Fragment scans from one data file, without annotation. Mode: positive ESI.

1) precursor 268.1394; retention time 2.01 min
mass,relative abundance
86.0853,502
105.9833,40
110.0224,80
110.0596,334
114.0418,50
132.0877,95
137.0329,999
138.0511,41
156.0627,43

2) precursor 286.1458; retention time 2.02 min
mass,relative abundance
70.0551,594
72.0716,240
84.0345,58
86.0857,517
95.0509,627
96.9117,822
97.0645,135
97.0846,55
110.0570,96
112.0753,195
113.0578,41
115.0759,236
116.0616,252
122.0481,74
130.0732,150
134.0041,102
136.0703,66
143.0683,178
147.0316,277
153.1191,53
154.0846,999
154.9564,232
155.0683,179
155.0868,156
158.0784,159
168.0439,44
181.0829,162
182.0708,146
197.0888,86
226.1083,169
227.0210,103
227.0882,150
242.0256,44
252.0822,129
269.1087,251

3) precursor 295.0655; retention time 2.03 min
mass,relative abundance
60.0339,49
61.0016,40
72.0719,46
88.0299,69
90.0307,42
98.0470,46
105.0451,46
110.0600,56
124.0255,47
126.0339,70
128.0271,61
132.0543,66
133.0541,69
134.0574,102
139.0449,62
144.0486,60
159.0158,999
160.0504,171
162.0536,47
165.0621,50
180.0725,51
185.0525,42
259.1147,43
277.0051,40
277.0839,81

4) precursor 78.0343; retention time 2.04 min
mass,relative abundance
49.0001,87
51.0144,330
52.0102,999

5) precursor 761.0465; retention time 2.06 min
mass,relative abundance
40.9541,41
96.9121,69
164.0206,63
221.0469,92
234.9678,48
250.9372,54
267.0456,108
302.1075,45
315.0681,135
326.9966,62
328.7870,55
348.9263,42
402.9976,352
424.9799,527
435.9399,61
467.9861,52
541.6332,76
550.0012,53
574.8589,86
593.0108,999
594.0172,242
594.1047,59
614.9989,45
628.9467,50
630.9550,42
635.9409,59
645.1617,54
725.1243,42
761.0364,646

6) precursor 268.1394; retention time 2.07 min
mass,relative abundance
83.0508,42
86.0878,167
110.0609,219
137.0349,999

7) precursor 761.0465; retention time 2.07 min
mass,relative abundance
191.0184,40
191.0542,47
204.0532,54
221.0286,51
226.0280,56
255.9581,54
259.9729,41
267.0503,52
268.0429,51
400.9767,51
402.9954,160
405.1112,40
418.9602,70
424.9789,156
462.9285,55
464.9402,56
467.9745,97
478.9213,58
514.9888,76
549.9946,42
580.9645,68
593.0084,999
594.0170,306
610.0000,41
629.9625,42
630.9550,42
631.0518,58
632.9751,55
644.9758,42
695.1420,44
717.0231,41
761.0370,720

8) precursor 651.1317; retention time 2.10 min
mass,relative abundance
191.0264,42
212.9827,61
238.8400,67
278.9708,57
308.8348,51
315.0681,999
316.0754,71
346.9424,42
359.0325,514
382.0490,62
389.9552,54
425.9355,57
439.9376,42
478.9264,41
484.0120,117
593.0309,41
614.9974,48
651.1282,99

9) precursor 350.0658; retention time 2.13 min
mass,relative abundance
40.9554,172
72.0717,680
87.9703,319
96.0343,86
107.0724,127
117.0999,698
137.0383,373
167.9256,80
169.1171,121
170.0354,201
174.0009,250
176.0260,360
176.0549,999
177.0329,919
182.0040,334
182.0353,418
190.0116,196
192.9885,117
196.8565,166
196.9966,361
201.0165,385
201.0470,315
202.0075,220
203.0337,240
204.0424,87
206.9705,90
220.0136,557
234.9691,760
240.0238,91
264.9938,189
268.0147,131
270.0508,80
277.0921,261
287.0614,299
292.0846,77
299.0951,364

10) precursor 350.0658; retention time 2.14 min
mass,relative abundance
56.9575,695
82.9345,612
85.0173,366
131.9914,150
132.0908,262
136.0504,280
138.0334,828
160.0245,177
161.0913,49
164.9138,446
176.0277,111
176.0549,53
177.0207,639
177.0533,109
196.9875,333
198.0130,149
200.0292,425
214.0925,60
220.0143,999
221.0154,595
229.9858,86
232.1118,186
234.9711,466
235.0926,63
237.0437,226
244.0598,128
263.0195,282
292.0913,248
333.1087,88

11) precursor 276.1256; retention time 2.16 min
mass,relative abundance
56.0406,61
60.0730,127
67.0085,48
70.0549,76
71.0416,87
72.0721,193
83.0501,48
85.0184,999
90.0452,317
96.0680,211
97.0191,112
111.0336,100
112.0256,45
129.0911,114
130.0409,77
133.0139,49
142.1085,128
143.0457,221
153.0076,161
156.0562,160
164.0588,89
170.0338,222
182.0675,69
198.0779,65
203.1057,59
212.0590,83
230.1125,128
231.0981,976
244.0544,40

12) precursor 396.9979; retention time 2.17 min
mass,relative abundance
96.9120,163
130.0742,214
132.0886,70
147.0684,48
150.0151,102
176.0538,999
207.0135,78
215.9491,235
216.9161,44
223.0950,82
227.0372,76
242.9994,61
244.0024,100
250.0615,103
261.0851,124
262.9377,86
317.0504,119
325.9717,76
327.9594,84
337.1348,92
338.0421,89
338.9817,123
340.1163,43
350.9787,77

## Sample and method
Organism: Homo sapiens
Instrument: 6545 Q-TOF LC/MS
Study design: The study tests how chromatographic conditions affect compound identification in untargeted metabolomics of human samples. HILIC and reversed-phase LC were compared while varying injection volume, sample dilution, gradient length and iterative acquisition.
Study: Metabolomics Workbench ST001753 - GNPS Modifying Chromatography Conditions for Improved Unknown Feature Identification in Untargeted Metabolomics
